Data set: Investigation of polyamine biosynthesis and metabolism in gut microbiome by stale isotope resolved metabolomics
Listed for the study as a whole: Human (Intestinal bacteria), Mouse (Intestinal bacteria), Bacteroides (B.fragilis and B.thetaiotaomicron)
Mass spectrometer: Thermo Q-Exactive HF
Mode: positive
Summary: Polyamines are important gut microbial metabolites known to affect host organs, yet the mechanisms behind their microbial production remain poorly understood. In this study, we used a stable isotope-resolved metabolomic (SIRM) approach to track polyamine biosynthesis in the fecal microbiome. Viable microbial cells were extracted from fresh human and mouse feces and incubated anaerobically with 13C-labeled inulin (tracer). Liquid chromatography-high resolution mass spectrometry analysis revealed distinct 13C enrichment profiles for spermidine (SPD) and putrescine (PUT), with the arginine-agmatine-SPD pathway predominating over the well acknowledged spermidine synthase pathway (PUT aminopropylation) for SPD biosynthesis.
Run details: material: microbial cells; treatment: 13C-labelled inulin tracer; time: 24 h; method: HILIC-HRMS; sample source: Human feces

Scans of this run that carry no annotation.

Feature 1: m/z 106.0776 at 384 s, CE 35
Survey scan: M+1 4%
Main peaks, above 10% of base peak: m/z 106.0777 74.0518 76.0480 89.0512 92.0621 88.0583

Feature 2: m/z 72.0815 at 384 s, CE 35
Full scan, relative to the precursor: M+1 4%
Main peaks, above 10% of base peak: m/z 55.0551 72.0815 57.0582
Other peaks, below 10%: m/z 56.0504 53.0395

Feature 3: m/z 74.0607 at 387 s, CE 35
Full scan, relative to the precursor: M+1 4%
Main peaks, above 10% of base peak: m/z 74.0608
Other peaks, below 10%: m/z 56.0585 57.0618 58.0615 56.0503 55.0551 57.0582

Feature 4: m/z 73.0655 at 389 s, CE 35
Main peaks, above 10% of base peak: m/z 55.0551 57.0582 56.0585
Other peaks, below 10%: m/z 56.0504 53.0396 73.0655

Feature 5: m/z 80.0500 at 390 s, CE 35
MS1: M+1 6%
Main peaks, above 10% of base peak: m/z 80.0501
Other peaks, below 10%: m/z 53.0395 63.9986

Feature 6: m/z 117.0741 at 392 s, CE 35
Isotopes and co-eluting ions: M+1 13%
Main peaks, above 10% of base peak: m/z 72.0815 70.0659
Other peaks, below 10%: m/z 55.0551

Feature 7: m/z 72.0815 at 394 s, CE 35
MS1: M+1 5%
Main peaks, above 10% of base peak: m/z 55.0551 72.0815 57.0582
Other peaks, below 10%: m/z 56.0504 53.0395

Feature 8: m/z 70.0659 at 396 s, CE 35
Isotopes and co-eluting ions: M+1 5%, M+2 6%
Main peaks, above 10% of base peak: m/z 70.0659
Other peaks, below 10%: m/z 68.0503

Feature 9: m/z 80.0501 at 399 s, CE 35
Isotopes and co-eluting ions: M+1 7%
Main peaks, above 10% of base peak: m/z 80.0501
Other peaks, below 10%: m/z 53.0395 63.9986

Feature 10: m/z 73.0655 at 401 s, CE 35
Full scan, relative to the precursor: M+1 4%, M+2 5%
Main peaks, above 10% of base peak: m/z 55.0551 57.0582
Other peaks, below 10%: m/z 56.0585 53.0395 56.0504 73.0655

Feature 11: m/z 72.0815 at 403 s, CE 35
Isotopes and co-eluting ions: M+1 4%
Main peaks, above 10% of base peak: m/z 55.0551 72.0815 57.0582
Other peaks, below 10%: m/z 53.0395 56.0504

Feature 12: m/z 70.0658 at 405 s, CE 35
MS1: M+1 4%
Main peaks, above 10% of base peak: m/z 70.0659
Other peaks, below 10%: m/z 68.0503

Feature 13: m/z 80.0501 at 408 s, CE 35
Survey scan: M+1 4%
Main peaks, above 10% of base peak: m/z 80.0502
Other peaks, below 10%: m/z 53.0395 63.9987

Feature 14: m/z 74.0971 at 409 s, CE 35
Main peaks, above 10% of base peak: m/z 74.0972
Other peaks, below 10%: m/z 56.0503 56.0586

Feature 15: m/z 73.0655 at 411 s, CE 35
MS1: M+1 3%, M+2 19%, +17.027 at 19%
Main peaks, above 10% of base peak: m/z 55.0551 73.0655 57.0581
Other peaks, below 10%: m/z 56.0586 53.0031 56.0504 66.4746 53.0395 68.2357 50.7945

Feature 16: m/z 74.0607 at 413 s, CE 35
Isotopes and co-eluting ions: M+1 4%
Main peaks, above 10% of base peak: m/z 74.0608
Other peaks, below 10%: m/z 56.0503

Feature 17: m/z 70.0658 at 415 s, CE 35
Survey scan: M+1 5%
Main peaks, above 10% of base peak: m/z 70.0659
Other peaks, below 10%: m/z 68.0503

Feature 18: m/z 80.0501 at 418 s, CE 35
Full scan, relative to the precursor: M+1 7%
Main peaks, above 10% of base peak: m/z 80.0501
Other peaks, below 10%: m/z 53.0395 63.9986

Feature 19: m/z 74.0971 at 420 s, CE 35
Main peaks, above 10% of base peak: m/z 74.0971
Other peaks, below 10%: m/z 56.0504

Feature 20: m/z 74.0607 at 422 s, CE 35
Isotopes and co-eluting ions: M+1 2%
Main peaks, above 10% of base peak: m/z 74.0608 74.0971
Other peaks, below 10%: m/z 73.0656 73.0758

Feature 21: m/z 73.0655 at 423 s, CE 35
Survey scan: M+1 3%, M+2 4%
Main peaks, above 10% of base peak: m/z 73.0655 55.0551 53.0030
Other peaks, below 10%: m/z 57.0580 55.0189 71.3016 57.2018 58.1067 61.9746 70.8444

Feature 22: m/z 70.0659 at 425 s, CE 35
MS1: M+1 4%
Main peaks, above 10% of base peak: m/z 70.0659
Other peaks, below 10%: m/z 68.0502

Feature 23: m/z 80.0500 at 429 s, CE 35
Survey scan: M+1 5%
Main peaks, above 10% of base peak: m/z 80.0501
Other peaks, below 10%: m/z 53.0394 63.9986

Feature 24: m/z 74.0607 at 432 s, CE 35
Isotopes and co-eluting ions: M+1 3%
Main peaks, above 10% of base peak: m/z 74.0608
Other peaks, below 10%: m/z 56.0504

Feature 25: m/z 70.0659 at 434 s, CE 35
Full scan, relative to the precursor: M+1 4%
Main peaks, above 10% of base peak: m/z 70.0659
Other peaks, below 10%: m/z 68.0502

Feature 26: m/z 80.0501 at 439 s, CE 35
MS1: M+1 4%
Main peaks, above 10% of base peak: m/z 80.0501
Other peaks, below 10%: m/z 53.0395 63.9985

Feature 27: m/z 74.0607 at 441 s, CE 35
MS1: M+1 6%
Main peaks, above 10% of base peak: m/z 74.0608
Other peaks, below 10%: m/z 56.0504

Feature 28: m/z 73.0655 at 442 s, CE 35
Main peaks, above 10% of base peak: m/z 73.0656 55.0551
Other peaks, below 10%: m/z 53.0030 60.7631 60.0061 51.8357

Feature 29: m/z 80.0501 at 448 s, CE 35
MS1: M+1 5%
Main peaks, above 10% of base peak: m/z 80.0502
Other peaks, below 10%: m/z 53.0395 63.9986

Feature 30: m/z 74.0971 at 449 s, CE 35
Main peaks, above 10% of base peak: m/z 74.0971
Other peaks, below 10%: m/z 56.0504

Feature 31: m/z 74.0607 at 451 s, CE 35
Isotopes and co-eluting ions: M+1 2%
Main peaks, above 10% of base peak: m/z 74.0608
Other peaks, below 10%: m/z 56.0503

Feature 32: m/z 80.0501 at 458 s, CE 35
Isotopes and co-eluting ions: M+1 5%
Main peaks, above 10% of base peak: m/z 80.0501
Other peaks, below 10%: m/z 53.0395 63.9985

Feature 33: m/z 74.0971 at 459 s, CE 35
Main peaks, above 10% of base peak: m/z 74.0971
Other peaks, below 10%: m/z 56.0504

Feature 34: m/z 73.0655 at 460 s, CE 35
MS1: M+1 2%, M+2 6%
Main peaks, above 10% of base peak: m/z 73.0655 55.0551 53.0031
Other peaks, below 10%: m/z 55.0188 59.8165 61.8681 61.7752

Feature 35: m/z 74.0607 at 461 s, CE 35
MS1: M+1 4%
Main peaks, above 10% of base peak: m/z 74.0608
Other peaks, below 10%: m/z 56.0503 72.0451

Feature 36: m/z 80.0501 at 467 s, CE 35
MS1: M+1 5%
Main peaks, above 10% of base peak: m/z 80.0501
Other peaks, below 10%: m/z 53.0395 63.9986

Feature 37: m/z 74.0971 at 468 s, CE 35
Main peaks, above 10% of base peak: m/z 74.0971
Other peaks, below 10%: m/z 56.0504 57.0344

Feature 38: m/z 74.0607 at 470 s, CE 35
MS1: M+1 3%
Main peaks, above 10% of base peak: m/z 74.0607
Other peaks, below 10%: m/z 56.0504 72.0452

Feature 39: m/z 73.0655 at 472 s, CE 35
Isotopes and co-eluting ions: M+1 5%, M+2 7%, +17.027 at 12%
Main peaks, above 10% of base peak: m/z 73.0654
Other peaks, below 10%: m/z 55.0551 53.0030 66.7454

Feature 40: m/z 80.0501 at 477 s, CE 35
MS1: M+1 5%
Main peaks, above 10% of base peak: m/z 80.0501
Other peaks, below 10%: m/z 53.0395 63.9987

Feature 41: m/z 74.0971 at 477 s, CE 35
Main peaks, above 10% of base peak: m/z 74.0971 56.0504
Other peaks, below 10%: m/z 57.0343

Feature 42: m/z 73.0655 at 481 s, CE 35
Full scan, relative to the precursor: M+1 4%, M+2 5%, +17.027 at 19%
Main peaks, above 10% of base peak: m/z 73.0654 56.0504
Other peaks, below 10%: m/z 55.0550 53.0031 53.9453 55.9080

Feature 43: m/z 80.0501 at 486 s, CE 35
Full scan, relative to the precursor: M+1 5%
Main peaks, above 10% of base peak: m/z 80.0501
Other peaks, below 10%: m/z 53.0395 63.9986

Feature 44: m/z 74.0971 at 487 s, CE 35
Main peaks, above 10% of base peak: m/z 74.0971 56.0504 57.0344

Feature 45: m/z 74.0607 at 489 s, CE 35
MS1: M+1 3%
Main peaks, above 10% of base peak: m/z 74.0608 56.0504
Other peaks, below 10%: m/z 57.0344

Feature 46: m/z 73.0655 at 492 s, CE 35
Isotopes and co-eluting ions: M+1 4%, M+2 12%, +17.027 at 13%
Main peaks, above 10% of base peak: m/z 73.0655 56.0504 57.0344 55.0551 53.0032
Other peaks, below 10%: m/z 50.9589

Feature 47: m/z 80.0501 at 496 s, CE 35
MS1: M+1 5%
Main peaks, above 10% of base peak: m/z 80.0501
Other peaks, below 10%: m/z 53.0395 63.9985

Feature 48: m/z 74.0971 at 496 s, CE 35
Main peaks, above 10% of base peak: m/z 56.0504 74.0971 57.0344

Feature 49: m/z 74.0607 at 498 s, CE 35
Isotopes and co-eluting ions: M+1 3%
Main peaks, above 10% of base peak: m/z 74.0608 56.0504 57.0344

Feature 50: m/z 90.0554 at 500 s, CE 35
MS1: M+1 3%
Main peaks, above 10% of base peak: m/z 72.0815 90.0555 72.0450
Other peaks, below 10%: m/z 70.0657

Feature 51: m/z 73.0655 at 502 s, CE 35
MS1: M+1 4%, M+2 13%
Main peaks, above 10% of base peak: m/z 56.0504 57.0345 73.0658
Other peaks, below 10%: m/z 56.4262

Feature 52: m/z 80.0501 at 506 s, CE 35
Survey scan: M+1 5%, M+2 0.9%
Main peaks, above 10% of base peak: m/z 80.0501
Other peaks, below 10%: m/z 53.0394 63.9986

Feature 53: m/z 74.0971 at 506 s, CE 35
Main peaks, above 10% of base peak: m/z 74.0971 56.0504 57.0344

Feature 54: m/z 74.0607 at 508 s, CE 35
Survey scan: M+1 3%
Main peaks, above 10% of base peak: m/z 74.0607 56.0504 57.0344

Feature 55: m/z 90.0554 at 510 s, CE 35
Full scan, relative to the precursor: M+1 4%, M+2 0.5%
Main peaks, above 10% of base peak: m/z 90.0554 72.0815

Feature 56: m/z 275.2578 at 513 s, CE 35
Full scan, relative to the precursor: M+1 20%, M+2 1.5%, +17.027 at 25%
Main peaks, above 10% of base peak: m/z 59.0500 57.0708 71.0863 85.1017 70.0659
Other peaks, below 10%: m/z 175.1187 60.0565 117.0913 69.0707 57.0344 132.0767 84.0814 112.0873 176.1224

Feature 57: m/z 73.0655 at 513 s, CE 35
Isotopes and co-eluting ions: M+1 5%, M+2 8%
Main peaks, above 10% of base peak: m/z 73.0654 56.0503 57.0344
Other peaks, below 10%: m/z 55.0550 70.6744 52.2957 56.3174 56.4636

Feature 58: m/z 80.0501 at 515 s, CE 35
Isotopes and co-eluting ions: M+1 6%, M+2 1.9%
Main peaks, above 10% of base peak: m/z 80.0501
Other peaks, below 10%: m/z 53.0395 63.9986

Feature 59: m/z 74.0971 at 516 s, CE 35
Main peaks, above 10% of base peak: m/z 74.0971 56.0504
Other peaks, below 10%: m/z 57.0344

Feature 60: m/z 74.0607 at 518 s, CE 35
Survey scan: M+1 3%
Main peaks, above 10% of base peak: m/z 74.0608
Other peaks, below 10%: m/z 56.0504 57.0344

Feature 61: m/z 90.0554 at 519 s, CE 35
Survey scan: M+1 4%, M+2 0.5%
Main peaks, above 10% of base peak: m/z 90.0555 72.0815
Other peaks, below 10%: m/z 56.9060

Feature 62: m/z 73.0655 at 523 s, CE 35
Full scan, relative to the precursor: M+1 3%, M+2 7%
Main peaks, above 10% of base peak: m/z 73.0655
Other peaks, below 10%: m/z 55.0555 56.0504 53.3535 61.9606 71.2936 67.9851 59.1529

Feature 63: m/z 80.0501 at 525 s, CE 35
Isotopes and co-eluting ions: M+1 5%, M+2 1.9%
Main peaks, above 10% of base peak: m/z 80.0501
Other peaks, below 10%: m/z 53.0395 63.9986

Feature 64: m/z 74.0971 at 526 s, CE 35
Main peaks, above 10% of base peak: m/z 74.0971
Other peaks, below 10%: m/z 56.0504 57.0344

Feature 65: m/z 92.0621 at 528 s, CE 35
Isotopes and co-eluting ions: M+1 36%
Main peaks, above 10% of base peak: m/z 92.0622
Other peaks, below 10%: m/z 75.9767 58.3314 54.1349 57.3727

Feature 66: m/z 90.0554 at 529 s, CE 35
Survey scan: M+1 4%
Main peaks, above 10% of base peak: m/z 90.0557 87.6917 58.1499 59.4721 51.4975

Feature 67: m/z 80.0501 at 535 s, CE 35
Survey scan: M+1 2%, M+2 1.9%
Main peaks, above 10% of base peak: m/z 80.0501
Other peaks, below 10%: m/z 53.0395 63.9986

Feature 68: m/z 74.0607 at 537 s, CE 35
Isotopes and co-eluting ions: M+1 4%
Main peaks, above 10% of base peak: m/z 74.0608
Other peaks, below 10%: m/z 56.0504

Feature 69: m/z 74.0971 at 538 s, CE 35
Main peaks, above 10% of base peak: m/z 74.0971
Other peaks, below 10%: m/z 56.0504

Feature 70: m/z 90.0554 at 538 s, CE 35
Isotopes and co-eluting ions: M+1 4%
Main peaks, above 10% of base peak: m/z 90.0553 72.0818 71.0293

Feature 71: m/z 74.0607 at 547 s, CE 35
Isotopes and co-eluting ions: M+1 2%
Main peaks, above 10% of base peak: m/z 74.0608
Other peaks, below 10%: m/z 56.0504

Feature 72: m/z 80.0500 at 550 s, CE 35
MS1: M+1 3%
Main peaks, above 10% of base peak: m/z 80.0502
Other peaks, below 10%: m/z 53.0395 63.9986

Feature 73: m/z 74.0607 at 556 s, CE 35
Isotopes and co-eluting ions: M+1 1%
Main peaks, above 10% of base peak: m/z 74.0608
Other peaks, below 10%: m/z 56.0503

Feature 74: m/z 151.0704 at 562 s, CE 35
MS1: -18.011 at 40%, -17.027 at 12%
Main peaks, above 10% of base peak: m/z 88.0584 86.0517 106.0687 87.0550 134.0633 104.0620 132.0566 105.0653 133.0600
Other peaks, below 10%: m/z 84.0450 59.0604 151.0704 89.0423 58.0571

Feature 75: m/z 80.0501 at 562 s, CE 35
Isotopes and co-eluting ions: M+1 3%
Main peaks, above 10% of base peak: m/z 80.0501
Other peaks, below 10%: m/z 53.0395 63.9985 61.0116

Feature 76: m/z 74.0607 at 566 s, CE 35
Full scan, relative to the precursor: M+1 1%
Main peaks, above 10% of base peak: m/z 74.0608
Other peaks, below 10%: m/z 56.0505

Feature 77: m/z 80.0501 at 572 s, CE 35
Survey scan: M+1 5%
Main peaks, above 10% of base peak: m/z 80.0501
Other peaks, below 10%: m/z 53.0395 63.9986

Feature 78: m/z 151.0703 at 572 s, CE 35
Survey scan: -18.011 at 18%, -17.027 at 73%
Main peaks, above 10% of base peak: m/z 88.0583 86.0517 106.0687 87.0550 134.0632 104.0620 132.0565 105.0653 133.0599
Other peaks, below 10%: m/z 84.0450 151.0706 59.0603 85.0484

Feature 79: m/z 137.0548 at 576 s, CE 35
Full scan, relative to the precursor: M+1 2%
Main peaks, above 10% of base peak: m/z 76.0311 90.0466 119.0446
Other peaks, below 10%: m/z 75.0278 137.0544 70.0660 93.0704 81.0704 95.0860 91.0496

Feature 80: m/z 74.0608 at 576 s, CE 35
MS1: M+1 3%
Main peaks, above 10% of base peak: m/z 74.0608
Other peaks, below 10%: m/z 56.0505

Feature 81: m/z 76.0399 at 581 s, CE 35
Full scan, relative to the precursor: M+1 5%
Main peaks, above 10% of base peak: m/z 76.0400
Other peaks, below 10%: m/z 58.0661 53.2027 67.1439 65.8749 53.7779 54.4683 53.7362 52.8533

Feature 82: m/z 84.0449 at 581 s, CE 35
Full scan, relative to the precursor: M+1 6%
Main peaks, above 10% of base peak: m/z 84.0450 56.0504

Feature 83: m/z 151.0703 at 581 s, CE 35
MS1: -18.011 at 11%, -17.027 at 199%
Main peaks, above 10% of base peak: m/z 88.0583 86.0517 106.0687 87.0550 134.0632 104.0620 132.0565 105.0653
Other peaks, below 10%: m/z 133.0600 84.0450 59.0604 151.0706

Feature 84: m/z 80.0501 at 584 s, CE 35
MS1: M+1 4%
Main peaks, above 10% of base peak: m/z 80.0501
Other peaks, below 10%: m/z 53.0394 63.9985

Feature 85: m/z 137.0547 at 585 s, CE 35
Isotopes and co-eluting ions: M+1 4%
Main peaks, above 10% of base peak: m/z 76.0310 90.0465
Other peaks, below 10%: m/z 119.0443 75.0277 137.0549 91.0498 72.0361

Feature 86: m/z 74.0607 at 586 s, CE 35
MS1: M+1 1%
Main peaks, above 10% of base peak: m/z 74.0607
Other peaks, below 10%: m/z 56.0503

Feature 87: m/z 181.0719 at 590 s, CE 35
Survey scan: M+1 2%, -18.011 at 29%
Main peaks, above 10% of base peak: m/z 137.0548 90.0465 119.0445 76.0310 134.0632
Other peaks, below 10%: m/z 163.0614 72.0361 136.0512 163.0903 117.0846 74.0794 62.0520 91.0498 164.0930

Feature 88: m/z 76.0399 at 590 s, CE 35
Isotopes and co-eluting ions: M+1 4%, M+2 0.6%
Main peaks, above 10% of base peak: m/z 76.0400
Other peaks, below 10%: m/z 58.0661 51.1074 56.8404 59.6895 56.7208

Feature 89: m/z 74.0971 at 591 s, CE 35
Main peaks, above 10% of base peak: m/z 74.0971
Other peaks, below 10%: m/z 56.0504

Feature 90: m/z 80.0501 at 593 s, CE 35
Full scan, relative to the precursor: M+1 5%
Main peaks, above 10% of base peak: m/z 80.0501
Other peaks, below 10%: m/z 53.0394 63.9986

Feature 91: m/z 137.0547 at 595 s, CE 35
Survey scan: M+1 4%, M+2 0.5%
Main peaks, above 10% of base peak: m/z 76.0311 90.0465
Other peaks, below 10%: m/z 119.0445 75.0278 137.0551 91.0497 72.0362
